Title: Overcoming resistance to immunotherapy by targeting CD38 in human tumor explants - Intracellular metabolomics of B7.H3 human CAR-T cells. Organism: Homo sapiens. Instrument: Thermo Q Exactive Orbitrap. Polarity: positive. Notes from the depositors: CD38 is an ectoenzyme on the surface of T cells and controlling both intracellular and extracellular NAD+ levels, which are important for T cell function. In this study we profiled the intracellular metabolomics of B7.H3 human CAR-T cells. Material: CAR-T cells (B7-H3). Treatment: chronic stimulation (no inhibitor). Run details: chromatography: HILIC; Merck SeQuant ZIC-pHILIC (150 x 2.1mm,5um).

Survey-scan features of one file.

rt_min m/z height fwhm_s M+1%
4.63 115.063 4.3e5 10 -
4.63 207.088 4.3e5 14 -
4.63 224.114 3.7e5 15 -
4.63 139.067 3.4e5 14 -
4.65 111.056 2.2e6 19 -
4.65 220.119 2.2e6 43 -
4.65 149.082 2.1e6 5 -
4.65 193.109 2.1e6 7 -
4.65 155.093 1.8e6 6 -
4.65 123.067 1.7e6 5 -
4.65 167.093 1.6e6 13 -
4.65 217.120 1.6e6 5 -
4.65 170.093 1.5e6 7 -
4.65 139.098 1.5e6 14 -
4.65 156.077 1.4e6 7 -
4.65 205.109 1.3e6 5 -
4.65 169.109 1.3e6 5 -
4.65 117.066 1.3e6 7 -
4.65 128.082 1.3e6 13 -
4.65 191.093 1.2e6 5 -
4.65 206.104 1.2e6 7 -
4.65 208.120 1.2e6 8 -
4.65 178.109 1.1e6 5 -
4.65 402.115 1.1e6 14 -
4.65 178.098 1.1e6 5 -
4.65 141.077 1.1e6 7 -
4.65 142.098 1.0e6 6 -
4.65 209.104 1.0e6 7 -
4.65 145.097 1.0e6 13 -
4.65 176.093 9.5e5 7 -
4.65 180.113 8.3e5 13 -
4.65 223.119 7.8e5 13 -
4.65 134.072 7.8e5 5 -
4.65 211.119 7.6e5 9 -
4.65 131.082 7.6e5 13 -
4.65 168.077 7.3e5 24 -
4.65 219.136 7.3e5 27 -
4.65 247.130 7.2e5 15 -
4.65 244.120 7.1e5 8 -
4.65 219.124 7.0e5 8 -
4.65 142.061 6.6e5 14 -
4.65 192.125 6.2e5 8 -
4.65 222.135 6.1e5 13 -
4.65 116.079 5.5e5 13 -
4.65 135.067 5.2e5 13 -
4.65 235.119 5.0e5 7 -
4.65 262.130 4.4e5 23 -
4.65 274.141 4.4e5 13 -
4.65 217.109 4.1e5 10 -
4.65 146.093 4.0e5 12 -
4.65 233.163 4.0e5 9 -
4.65 230.104 3.9e5 13 -
4.65 257.150 3.8e5 8 -
4.65 258.135 3.3e5 16 -
4.65 117.091 3.3e5 12 -
4.65 160.087 3.1e5 17 -
4.65 116.071 3.0e5 21 -
4.65 120.056 3.0e5 16 -
4.65 289.077 2.8e5 9 -
4.65 117.102 2.6e5 99 -
4.67 405.134 2.5e6 12 -
4.67 115.070 1.5e6 14 -
4.67 169.134 3.8e5 67 -
4.67 338.342 3.3e5 91 -
4.69 436.109 2.4e6 17 19
4.69 392.119 2.4e6 17 -
4.69 327.012 2.0e6 20 15
4.69 352.064 9.7e5 20 -
4.69 500.152 8.7e5 12 -
4.69 300.069 8.1e5 16 -
4.69 271.045 5.6e5 23 -
4.69 272.077 4.8e5 25 -
4.69 306.082 3.3e5 24 -
4.69 335.117 3.0e5 16 -
4.71 162.113 6.9e5 29 -
4.71 130.069 3.5e5 13 -
4.73 243.050 3.6e5 24 -
4.73 298.112 2.6e5 51 -
4.75 241.155 1.5e6 28 -
4.75 216.106 8.4e5 19 -
4.75 255.109 6.9e5 17 -
4.75 328.140 3.5e5 14 -
4.77 103.087 1.8e6 6 -
4.77 117.066 1.5e6 6 -
4.77 217.120 1.1e6 7 -
4.77 141.077 9.8e5 6 -
4.77 232.119 9.1e5 6 -
4.77 116.082 7.9e5 7 -
4.77 102.066 7.3e5 19 -
4.77 193.084 3.0e5 16 -
4.79 246.117 2.9e5 20 -
4.79 235.069 2.9e5 20 -
4.81 198.088 2.0e6 38 -
4.81 146.081 5.8e5 49 -
4.81 251.096 5.7e5 23 -
4.81 270.109 4.7e5 23 -
4.81 279.117 4.1e5 24 -
4.83 155.045 2.0e6 39 -
4.83 290.087 8.4e5 85 -
4.83 295.140 6.0e5 27 -
4.83 305.077 3.1e5 21 -
4.83 149.059 2.9e5 37 -
4.85 454.135 2.3e6 15 25
4.85 118.065 6.7e5 16 -
4.85 296.135 3.3e5 32 -
4.87 248.151 2.4e6 21 16
4.87 152.108 1.5e6 14 -
4.87 231.124 8.5e5 15 -
4.87 463.159 8.4e5 15 -
4.87 199.117 7.2e5 14 -
4.87 414.246 5.9e5 13 -
4.87 343.114 3.4e5 21 -
4.87 270.133 3.0e5 13 -
4.89 158.090 1.1e6 16 -
4.89 114.073 8.5e5 15 -
4.89 103.054 8.5e5 15 -
4.89 229.155 6.4e5 20 -
4.89 175.117 5.7e5 16 -
4.89 144.081 4.5e5 10 -
4.89 375.099 3.3e5 30 -
4.89 186.149 2.6e5 17 -
4.90 140.080 1.0e6 16 -
4.90 155.093 7.5e5 7 -
4.90 229.109 4.7e5 22 -
4.90 151.061 3.9e5 16 -
4.90 192.125 3.7e5 5 -
4.90 306.156 3.5e5 27 -
4.90 221.104 2.9e5 15 -
4.90 124.051 2.8e5 9 -
4.90 183.088 2.7e5 7 -
4.92 158.045 9.1e5 15 -
4.92 217.140 7.4e5 15 -
4.92 176.124 5.5e5 14 -
4.92 217.120 5.0e5 6 -
4.92 127.098 4.4e5 16 -
4.92 354.120 3.8e5 44 -
4.92 129.111 3.6e5 9 -
4.92 186.088 3.3e5 50 -
4.92 241.119 3.0e5 35 -
4.92 176.177 2.8e5 10 -
4.92 257.150 2.6e5 65 -
4.94 176.122 9.2e5 16 -
4.94 169.085 8.4e5 15 -
4.94 128.107 6.6e5 24 -
4.94 129.110 6.1e5 16 -
4.94 113.035 5.7e5 39 -
4.94 176.104 4.3e5 20 -
4.94 174.107 3.9e5 14 -
4.94 220.077 3.7e5 17 -
4.94 110.078 3.1e5 15 -
4.96 287.088 2.2e6 38 -
4.98 174.057 4.2e5 56 -
4.98 230.086 2.7e5 37 -
5.02 288.091 3.4e5 28 -
5.04 242.114 2.4e6 26 12
5.04 127.050 1.0e6 38 -
5.04 175.072 6.1e5 33 -
5.04 286.188 2.7e5 13 -
5.06 193.061 3.5e5 35 -
5.10 189.074 1.4e6 17 -
5.10 291.082 4.7e5 14 -
5.10 226.069 3.6e5 16 -
5.10 251.124 3.3e5 38 -
5.10 173.137 2.8e5 165 -
5.12 257.094 6.6e5 14 -
5.12 120.102 5.0e5 10 -
5.12 174.149 2.8e5 85 -
5.12 188.105 2.7e5 13 -
5.14 168.113 1.6e6 31 -
5.14 335.072 1.0e6 27 -
5.14 187.099 4.3e5 19 -
5.14 150.065 4.1e5 33 -
5.16 123.056 1.4e6 23 -
5.16 294.155 1.3e6 39 -
5.16 276.145 5.5e5 48 -
5.16 148.067 3.2e5 30 -
5.16 148.066 2.7e5 23 -
5.18 186.076 2.2e6 24 -
5.18 252.034 1.6e6 54 -
5.18 259.093 7.3e5 19 -
5.18 244.082 6.5e5 27 -
5.18 287.141 4.8e5 7 -
5.18 251.038 3.8e5 57 -
5.18 285.072 3.5e5 44 -
5.18 271.093 2.9e5 43 -
5.20 331.131 6.7e5 12 -
5.20 172.072 4.9e5 34 -
5.20 313.092 3.8e5 9 -
5.20 98.097 3.5e5 16 -
5.20 205.091 3.3e5 30 -
5.20 347.078 2.8e5 71 -
5.21 123.081 1.5e6 15 -
5.21 314.088 8.5e5 8 -
5.21 184.061 4.2e5 34 -
5.21 158.125 3.8e5 14 -
5.21 190.083 2.8e5 34 -
5.23 102.055 1.8e6 50 -
5.23 159.028 1.2e6 15 -
5.23 173.083 9.4e5 14 -
5.23 202.095 7.4e5 17 -
